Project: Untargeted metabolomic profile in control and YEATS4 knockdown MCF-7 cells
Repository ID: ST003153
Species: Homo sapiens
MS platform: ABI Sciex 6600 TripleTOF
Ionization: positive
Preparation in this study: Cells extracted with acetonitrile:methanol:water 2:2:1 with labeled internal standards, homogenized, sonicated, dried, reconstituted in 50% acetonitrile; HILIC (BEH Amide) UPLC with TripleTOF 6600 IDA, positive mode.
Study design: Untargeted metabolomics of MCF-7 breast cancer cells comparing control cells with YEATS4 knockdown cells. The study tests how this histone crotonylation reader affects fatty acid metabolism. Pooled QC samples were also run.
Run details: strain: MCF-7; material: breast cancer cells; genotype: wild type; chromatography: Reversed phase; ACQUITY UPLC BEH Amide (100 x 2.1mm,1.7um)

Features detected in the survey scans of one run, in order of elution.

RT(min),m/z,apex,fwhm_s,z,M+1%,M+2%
5.87,185.038,6.9e3,13,-,-,-
5.87,73.060,2.5e3,3,-,-,-
5.87,215.146,2.5e3,6,-,-,-
5.87,1176.608,1.9e3,3,1,77,-
5.87,712.198,1.4e3,10,1,57,-
5.88,258.119,9.3e3,3,1,13,-
5.88,133.065,5.4e3,6,-,-,-
5.88,513.146,5.3e3,6,1,26,-
5.88,207.021,5.0e3,14,-,-,-
5.88,262.138,4.6e3,5,1,15,-
5.88,681.206,4.1e3,6,1,39,-
5.88,280.104,3.8e3,3,-,-,-
5.88,88.041,3.5e3,6,-,-,-
5.88,289.059,3.2e3,14,-,-,-
5.88,479.238,2.9e3,3,-,-,-
5.88,345.089,2.8e3,5,-,-,-
5.88,849.265,2.6e3,6,-,-,-
5.88,331.220,2.5e3,5,1,20,-
5.88,789.416,2.4e3,3,1,40,-
5.88,177.031,2.4e3,4,-,-,-
5.88,60.046,2.3e3,3,-,-,-
5.88,599.799,2.1e3,3,2,61,-
5.88,1017.323,2.0e3,4,1,51,-
5.88,155.047,1.8e3,6,-,-,-
5.88,529.121,1.6e3,5,-,-,-
5.88,601.177,1.6e3,3,-,-,-
5.88,697.181,1.5e3,5,1,30,-
5.88,563.270,1.4e3,3,-,-,-
5.88,312.058,1.4e3,8,-,-,-
5.88,1011.304,1.4e3,5,-,-,-
5.88,296.080,1.3e3,4,-,-,-
5.88,843.248,1.2e3,4,-,-,-
5.88,517.145,1.2e3,4,-,-,-
5.88,339.075,1.2e3,3,-,-,-
5.88,373.730,1.2e3,3,-,-,-
5.88,150.018,1.2e3,4,-,-,-
5.89,767.434,9.5e3,3,1,40,11
5.89,255.106,3.4e3,13,-,-,-
5.89,679.383,2.7e3,3,-,-,-
5.89,354.090,1.9e3,11,-,-,-
